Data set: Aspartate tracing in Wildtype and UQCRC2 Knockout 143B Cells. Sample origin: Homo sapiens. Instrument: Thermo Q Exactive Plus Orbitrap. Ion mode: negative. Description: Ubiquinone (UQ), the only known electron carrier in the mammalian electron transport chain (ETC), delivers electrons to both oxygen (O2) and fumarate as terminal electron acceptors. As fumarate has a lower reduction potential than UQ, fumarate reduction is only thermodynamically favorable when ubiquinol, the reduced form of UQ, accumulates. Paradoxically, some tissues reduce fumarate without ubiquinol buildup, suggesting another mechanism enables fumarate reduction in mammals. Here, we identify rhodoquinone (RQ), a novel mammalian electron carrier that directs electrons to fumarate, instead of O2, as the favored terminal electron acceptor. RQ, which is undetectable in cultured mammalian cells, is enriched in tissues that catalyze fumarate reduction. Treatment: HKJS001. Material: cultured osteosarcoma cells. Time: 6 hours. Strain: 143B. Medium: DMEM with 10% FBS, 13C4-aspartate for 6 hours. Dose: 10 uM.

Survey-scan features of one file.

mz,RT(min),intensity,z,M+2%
476.074,9.40,4.0e5,-,-
94.979,9.42,1.3e6,-,-
106.040,9.47,8.2e5,-,-
76.969,9.49,5.3e5,-,-
275.125,9.49,3.5e5,-,-
145.013,9.49,3.3e5,-,-
94.979,9.51,1.4e6,-,-
166.053,9.54,7.4e5,-,-
116.927,9.54,5.0e5,-,-
145.013,9.56,8.5e5,1,-
101.023,9.56,7.7e5,1,-
194.905,9.56,5.0e5,-,-
173.008,9.56,4.6e5,1,-
123.044,9.61,8.6e5,-,-
174.946,9.61,4.0e5,-,-
229.011,9.66,1.1e6,1,2
254.913,9.66,5.8e5,-,-
326.988,9.66,2.6e5,1,-
143.106,9.68,1.2e6,-,-
334.879,9.68,7.5e5,-,-
216.928,9.68,3.6e5,-,-
94.979,9.71,1.0e6,-,-
314.905,9.71,3.5e5,-,-
412.869,9.71,3.4e5,-,-
78.958,9.73,1.4e7,-,-
259.022,9.76,4.2e5,-,-
96.968,9.78,2.1e7,1,1
610.799,9.78,2.7e5,-,-
78.958,9.80,1.5e7,-,-
194.945,9.80,8.9e6,-,-
176.935,9.80,8.4e6,-,-
158.924,9.80,9.5e5,-,-
121.028,9.80,8.9e5,-,-
130.086,9.80,6.8e5,-,-
316.868,9.80,2.4e5,1,-
414.845,9.81,3.6e6,1,2
512.822,9.81,1.5e6,1,5
390.900,9.81,3.5e5,-,-
168.990,9.83,1.3e6,-,-
292.923,9.83,1.2e6,-,-
